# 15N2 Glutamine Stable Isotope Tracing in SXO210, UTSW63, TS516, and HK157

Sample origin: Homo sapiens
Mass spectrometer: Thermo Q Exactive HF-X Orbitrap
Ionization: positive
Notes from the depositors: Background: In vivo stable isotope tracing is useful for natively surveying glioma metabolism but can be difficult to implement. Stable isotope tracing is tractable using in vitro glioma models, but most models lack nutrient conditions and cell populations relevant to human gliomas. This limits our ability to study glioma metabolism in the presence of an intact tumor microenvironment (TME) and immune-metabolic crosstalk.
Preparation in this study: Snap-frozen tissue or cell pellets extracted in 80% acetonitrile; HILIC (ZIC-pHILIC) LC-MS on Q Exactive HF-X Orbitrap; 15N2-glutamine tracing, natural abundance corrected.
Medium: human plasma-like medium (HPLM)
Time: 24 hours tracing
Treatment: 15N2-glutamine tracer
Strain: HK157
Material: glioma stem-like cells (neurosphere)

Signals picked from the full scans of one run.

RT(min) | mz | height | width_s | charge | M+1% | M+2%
4.79 | 282.888 | 2.1e4 | 11 | - | - | -
4.81 | 275.074 | 2.7e5 | 8 | 1 | 10 | -
4.81 | 157.169 | 2.0e5 | 140 | - | - | -
4.81 | 271.015 | 8.9e4 | 57 | - | - | -
4.81 | 211.996 | 5.0e4 | 7 | - | - | -
4.81 | 270.015 | 2.9e4 | 39 | - | - | -
4.81 | 550.160 | 2.8e4 | 8 | - | - | -
4.81 | 212.100 | 2.8e4 | 31 | - | - | -
4.81 | 121.101 | 2.6e4 | 33 | - | - | -
4.81 | 190.071 | 2.3e4 | 33 | - | - | -
4.81 | 97.065 | 2.2e4 | 26 | - | - | -
4.81 | 246.962 | 2.2e4 | 25 | - | - | -
4.83 | 227.969 | 5.3e4 | 8 | - | - | -
4.83 | 528.178 | 3.3e4 | 12 | - | - | -
4.83 | 243.943 | 3.1e4 | 7 | - | - | -
4.83 | 114.893 | 2.4e4 | 34 | - | - | -
4.87 | 130.155 | 3.5e4 | 14 | - | - | -
4.88 | 320.872 | 5.8e4 | 33 | - | - | -
4.88 | 102.066 | 3.6e4 | 11 | - | - | -
4.88 | 336.846 | 2.4e4 | 39 | - | - | -
4.88 | 308.008 | 2.2e4 | 62 | - | - | -
4.90 | 156.042 | 5.0e4 | 9 | - | - | -
4.92 | 252.048 | 3.6e4 | 18 | - | - | -
4.92 | 118.068 | 2.8e4 | 28 | - | - | -
4.92 | 144.065 | 2.5e4 | 40 | - | - | -
4.94 | 132.101 | 2.1e5 | 9 | 1 | 6 | -
4.94 | 100.021 | 7.2e4 | 6 | - | - | -
4.94 | 130.161 | 6.4e4 | 14 | - | - | -
4.94 | 197.164 | 3.0e4 | 13 | - | - | -
4.94 | 186.033 | 2.6e4 | 42 | - | - | -
4.94 | 173.078 | 2.2e4 | 11 | - | - | -
4.96 | 175.001 | 3.1e5 | 7 | - | - | -
4.96 | 275.025 | 8.6e4 | 73 | - | - | -
4.96 | 139.122 | 8.1e4 | 45 | - | - | -
4.96 | 138.042 | 6.4e4 | 8 | - | - | -
4.96 | 130.186 | 6.3e4 | 16 | - | - | -
4.96 | 205.047 | 5.1e4 | 11 | - | - | -
4.96 | 82.945 | 5.0e4 | 63 | - | - | -
4.96 | 161.021 | 4.0e4 | 6 | - | - | -
4.96 | 176.995 | 3.9e4 | 5 | - | - | -
4.96 | 244.932 | 3.9e4 | 5 | - | - | -
4.96 | 160.024 | 3.0e4 | 8 | - | - | -
4.96 | 189.990 | 2.9e4 | 6 | - | - | -
4.96 | 130.167 | 2.6e4 | 21 | - | - | -
4.96 | 207.159 | 2.1e4 | 23 | - | - | -
4.98 | 304.898 | 5.0e4 | 34 | - | - | -
4.98 | 364.879 | 2.8e4 | 52 | - | - | -
4.98 | 205.964 | 2.7e4 | 7 | - | - | -
5.00 | 130.163 | 5.1e4 | 7 | - | - | -
5.00 | 322.909 | 3.8e4 | 8 | - | - | -
5.00 | 193.133 | 2.2e4 | 16 | - | - | -
5.02 | 95.060 | 2.2e5 | 90 | - | - | -
5.02 | 74.097 | 8.4e4 | 38 | - | - | -
5.02 | 338.883 | 5.2e4 | 37 | - | - | -
5.02 | 124.039 | 2.9e4 | 48 | - | - | -
5.02 | 372.099 | 2.5e4 | 29 | - | - | -
5.02 | 89.079 | 2.4e4 | 15 | - | - | -
5.04 | 155.154 | 3.8e4 | 12 | - | - | -
5.04 | 211.136 | 3.3e4 | 15 | - | - | -
5.04 | 228.006 | 2.5e4 | 26 | - | - | -
5.04 | 90.074 | 2.4e4 | 22 | - | - | -
5.06 | 271.074 | 2.7e5 | 9 | 1 | 11 | -
5.06 | 80.948 | 1.4e5 | 111 | - | - | -
5.06 | 312.981 | 2.7e4 | 25 | - | - | -
5.06 | 118.065 | 2.4e4 | 5 | - | - | -
5.06 | 159.112 | 2.3e4 | 38 | - | - | -
5.06 | 247.057 | 2.1e4 | 6 | - | - | -
5.08 | 103.131 | 9.3e4 | 49 | - | - | -
5.08 | 143.154 | 2.2e4 | 14 | - | - | -
5.10 | 290.999 | 1.1e5 | 39 | - | - | -
5.10 | 254.041 | 2.6e4 | 26 | - | - | -
5.10 | 98.096 | 2.4e4 | 27 | - | - | -
5.10 | 189.123 | 2.2e4 | 6 | - | - | -
5.12 | 263.109 | 2.9e5 | 8 | 1 | 10 | -
5.12 | 231.083 | 1.1e5 | 8 | - | - | -
5.12 | 241.154 | 6.2e4 | 9 | - | - | -
5.12 | 252.048 | 3.2e4 | 13 | - | - | -
5.12 | 215.076 | 2.2e4 | 25 | - | - | -
5.14 | 88.050 | 3.1e5 | 90 | - | - | -
5.14 | 265.138 | 7.0e4 | 11 | - | - | -
5.14 | 279.083 | 5.2e4 | 8 | - | - | -
5.14 | 115.086 | 4.8e4 | 11 | - | - | -
5.14 | 241.127 | 4.6e4 | 9 | - | - | -
5.14 | 229.154 | 2.8e4 | 6 | - | - | -
5.14 | 209.101 | 2.5e4 | 11 | - | - | -
5.16 | 394.175 | 2.5e4 | 12 | - | - | -
5.18 | 232.060 | 2.4e4 | 39 | - | - | -
5.20 | 148.096 | 4.3e4 | 12 | - | - | -
5.20 | 423.204 | 4.1e4 | 15 | - | - | -
5.22 | 158.117 | 5.3e4 | 11 | - | - | -
5.22 | 761.585 | 2.2e4 | 36 | - | - | -
5.24 | 222.148 | 2.6e4 | 11 | - | - | -
5.26 | 196.094 | 5.9e4 | 5 | - | - | -
5.26 | 246.889 | 2.3e4 | 34 | - | - | -
5.26 | 174.112 | 2.1e4 | 8 | - | - | -
5.28 | 266.053 | 2.4e5 | 8 | 1 | 8 | -
5.28 | 250.079 | 2.0e5 | 9 | 1 | 9 | -
5.28 | 113.047 | 1.4e5 | 9 | - | - | -
5.28 | 228.097 | 1.1e5 | 7 | - | - | -
5.28 | 156.101 | 3.7e4 | 7 | - | - | -
